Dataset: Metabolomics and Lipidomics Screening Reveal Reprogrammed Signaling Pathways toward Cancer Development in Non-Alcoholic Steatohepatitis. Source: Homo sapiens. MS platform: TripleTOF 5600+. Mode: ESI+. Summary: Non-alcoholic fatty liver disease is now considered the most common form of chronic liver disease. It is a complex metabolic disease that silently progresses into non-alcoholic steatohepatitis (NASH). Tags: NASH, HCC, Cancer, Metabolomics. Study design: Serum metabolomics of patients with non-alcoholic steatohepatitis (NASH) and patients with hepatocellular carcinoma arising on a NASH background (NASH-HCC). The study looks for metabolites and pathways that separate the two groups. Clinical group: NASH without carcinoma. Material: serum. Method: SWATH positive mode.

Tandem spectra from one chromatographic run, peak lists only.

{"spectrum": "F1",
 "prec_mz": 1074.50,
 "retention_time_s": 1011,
 "peaks": [[520.341, 7], [542.320, 17], [558.296, 64], [559.301, 30], [560.298, 14], [1061.656, 100], [1062.659, 57], [1063.671, 50], [1064.673, 21], [1065.662, 11]]}

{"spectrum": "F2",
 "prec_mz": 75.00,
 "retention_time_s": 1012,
 "peaks": [[53.000, 23], [57.034, 3], [59.049, 100], [60.049, 9], [60.080, 6], [61.027, 10], [65.038, 8], [69.045, 10], [70.063, 4], [72.079, 5]]}

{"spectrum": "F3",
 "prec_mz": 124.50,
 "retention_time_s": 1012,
 "peaks": [[58.066, 85], [59.049, 34], [59.072, 28], [65.040, 25], [72.079, 12], [73.063, 13], [77.039, 16], [118.087, 100], [119.087, 16], [121.031, 14]]}

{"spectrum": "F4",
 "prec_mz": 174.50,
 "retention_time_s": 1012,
 "peaks": [[77.040, 33], [91.053, 26], [93.068, 34], [105.071, 28], [107.052, 27], [135.045, 54], [149.023, 88], [152.145, 38], [158.156, 100], [162.104, 34]]}

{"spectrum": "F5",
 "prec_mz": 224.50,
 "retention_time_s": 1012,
 "peaks": [[91.054, 27], [149.024, 100], [159.069, 42], [205.157, 98], [207.170, 30], [214.089, 29], [215.151, 27], [217.107, 31], [220.184, 56], [222.114, 37]]}

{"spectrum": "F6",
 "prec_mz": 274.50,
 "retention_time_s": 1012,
 "peaks": [[57.070, 3], [121.028, 5], [149.022, 100], [150.026, 12], [205.086, 8], [256.298, 8], [270.311, 15], [271.318, 8]]}

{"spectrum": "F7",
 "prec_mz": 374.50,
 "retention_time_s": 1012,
 "peaks": [[59.050, 13], [149.025, 16], [173.154, 13], [339.266, 10], [357.280, 100], [358.283, 26], [365.293, 47], [366.301, 9], [369.278, 16], [372.313, 46]]}

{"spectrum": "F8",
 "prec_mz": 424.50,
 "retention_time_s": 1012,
 "peaks": [[337.254, 14], [339.269, 10], [355.266, 30], [357.280, 100], [358.286, 45], [369.281, 17], [373.276, 16], [387.293, 14], [408.314, 21], [410.327, 16]]}

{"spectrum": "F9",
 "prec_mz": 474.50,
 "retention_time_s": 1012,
 "peaks": [[184.075, 24], [306.277, 12], [337.274, 100], [338.278, 28], [341.019, 15], [445.120, 8], [460.281, 43], [461.278, 34], [468.233, 9], [468.353, 8]]}

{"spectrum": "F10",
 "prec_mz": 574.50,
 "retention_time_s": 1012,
 "peaks": [[104.105, 23], [499.220, 80], [500.224, 32], [501.221, 16], [520.337, 21], [558.291, 100], [559.294, 98], [560.292, 49], [568.337, 48], [569.339, 19]]}

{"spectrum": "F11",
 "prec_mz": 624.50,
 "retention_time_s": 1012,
 "peaks": [[355.069, 15], [499.220, 19], [542.323, 28], [547.218, 15], [558.296, 100], [559.302, 29], [606.298, 50], [607.304, 20], [610.185, 21], [616.179, 22]]}

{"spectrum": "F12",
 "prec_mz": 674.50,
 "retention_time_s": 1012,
 "peaks": [[429.087, 13], [499.221, 16], [520.345, 15], [542.322, 20], [558.298, 100], [559.300, 39], [560.300, 12], [582.298, 14], [616.181, 26], [617.184, 14]]}

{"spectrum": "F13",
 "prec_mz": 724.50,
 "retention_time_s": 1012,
 "peaks": [[184.074, 54], [499.222, 18], [520.333, 9], [542.327, 10], [558.296, 100], [559.296, 32], [560.295, 9], [703.574, 80], [704.577, 37], [708.161, 10]]}

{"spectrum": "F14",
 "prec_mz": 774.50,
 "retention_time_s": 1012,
 "peaks": [[184.072, 32], [357.279, 23], [499.219, 15], [542.329, 13], [558.294, 100], [559.298, 38], [560.297, 15], [759.219, 15], [760.579, 20], [761.588, 15]]}

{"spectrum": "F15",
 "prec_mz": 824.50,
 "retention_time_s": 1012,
 "peaks": [[184.071, 10], [499.220, 13], [520.338, 8], [542.325, 31], [543.322, 10], [558.296, 100], [559.298, 38], [560.297, 13], [806.576, 22], [807.570, 12]]}

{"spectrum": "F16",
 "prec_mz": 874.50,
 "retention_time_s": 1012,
 "peaks": [[478.292, 12], [499.222, 7], [502.288, 4], [520.337, 10], [542.316, 23], [543.319, 9], [558.295, 100], [559.297, 36], [560.295, 18], [862.424, 4]]}

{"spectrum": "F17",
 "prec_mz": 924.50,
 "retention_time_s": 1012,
 "peaks": [[499.227, 11], [500.228, 4], [520.340, 37], [521.345, 14], [542.326, 54], [543.323, 21], [544.340, 4], [558.298, 100], [559.303, 33], [560.296, 7]]}

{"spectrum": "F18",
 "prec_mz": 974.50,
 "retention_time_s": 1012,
 "peaks": [[499.216, 5], [520.344, 39], [521.343, 14], [542.324, 18], [558.298, 100], [559.301, 39], [560.300, 18], [582.297, 5], [950.570, 5], [972.564, 6]]}

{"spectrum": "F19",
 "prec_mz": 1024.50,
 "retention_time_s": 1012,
 "peaks": [[502.319, 9], [520.336, 100], [521.342, 49], [522.341, 11], [542.317, 14], [558.294, 58], [559.295, 15], [560.297, 8], [623.432, 11], [1021.618, 8]]}

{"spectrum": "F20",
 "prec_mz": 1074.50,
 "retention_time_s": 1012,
 "peaks": [[520.343, 8], [542.325, 18], [558.296, 70], [559.304, 24], [560.301, 10], [1061.656, 100], [1062.659, 63], [1063.667, 78], [1064.675, 39], [1065.672, 16]]}

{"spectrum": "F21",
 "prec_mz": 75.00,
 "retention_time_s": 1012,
 "peaks": [[53.001, 13], [53.037, 6], [56.047, 3], [59.049, 100], [60.055, 7], [60.081, 10], [61.027, 14], [69.044, 20], [70.066, 4]]}

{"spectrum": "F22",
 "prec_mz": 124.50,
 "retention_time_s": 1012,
 "peaks": [[58.066, 45], [59.050, 42], [59.074, 17], [65.040, 22], [73.065, 13], [77.040, 12], [91.056, 13], [109.074, 11], [118.088, 100], [121.030, 16]]}

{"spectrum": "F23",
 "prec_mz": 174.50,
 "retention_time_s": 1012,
 "peaks": [[93.059, 21], [133.097, 22], [135.046, 56], [135.099, 29], [149.024, 82], [150.032, 24], [158.153, 100], [163.040, 39], [163.127, 22], [170.097, 38]]}

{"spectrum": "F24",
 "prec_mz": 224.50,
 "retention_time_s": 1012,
 "peaks": [[93.068, 20], [145.099, 20], [149.021, 100], [155.066, 20], [159.064, 26], [165.057, 28], [203.143, 27], [205.155, 57], [217.104, 30], [220.180, 24]]}

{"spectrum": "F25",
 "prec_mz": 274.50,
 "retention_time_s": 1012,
 "peaks": [[121.025, 4], [149.022, 100], [150.026, 16], [201.044, 3], [205.083, 7], [256.296, 10], [270.316, 13]]}

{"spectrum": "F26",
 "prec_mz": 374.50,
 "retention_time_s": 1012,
 "peaks": [[59.050, 17], [133.100, 10], [149.024, 17], [173.153, 21], [357.282, 100], [358.288, 30], [365.293, 66], [366.293, 15], [369.278, 16], [372.314, 42]]}

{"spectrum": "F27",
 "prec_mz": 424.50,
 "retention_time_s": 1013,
 "peaks": [[337.255, 15], [339.269, 12], [355.263, 36], [357.279, 100], [358.281, 32], [369.280, 20], [373.275, 20], [387.290, 14], [408.311, 23], [410.324, 17]]}

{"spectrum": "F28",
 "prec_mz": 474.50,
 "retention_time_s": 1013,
 "peaks": [[184.073, 17], [306.280, 12], [337.274, 100], [338.276, 23], [341.019, 13], [429.085, 12], [445.118, 12], [446.122, 9], [460.279, 42], [461.271, 27]]}

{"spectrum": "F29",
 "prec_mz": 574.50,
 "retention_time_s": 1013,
 "peaks": [[104.105, 28], [499.221, 76], [500.225, 31], [501.222, 17], [558.293, 100], [559.298, 75], [560.297, 51], [561.301, 24], [568.340, 46], [569.345, 21]]}

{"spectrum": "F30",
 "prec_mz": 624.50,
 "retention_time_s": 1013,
 "peaks": [[355.073, 17], [499.221, 23], [542.325, 26], [547.222, 13], [558.299, 100], [559.303, 44], [606.299, 47], [607.303, 27], [610.188, 28], [616.182, 27]]}
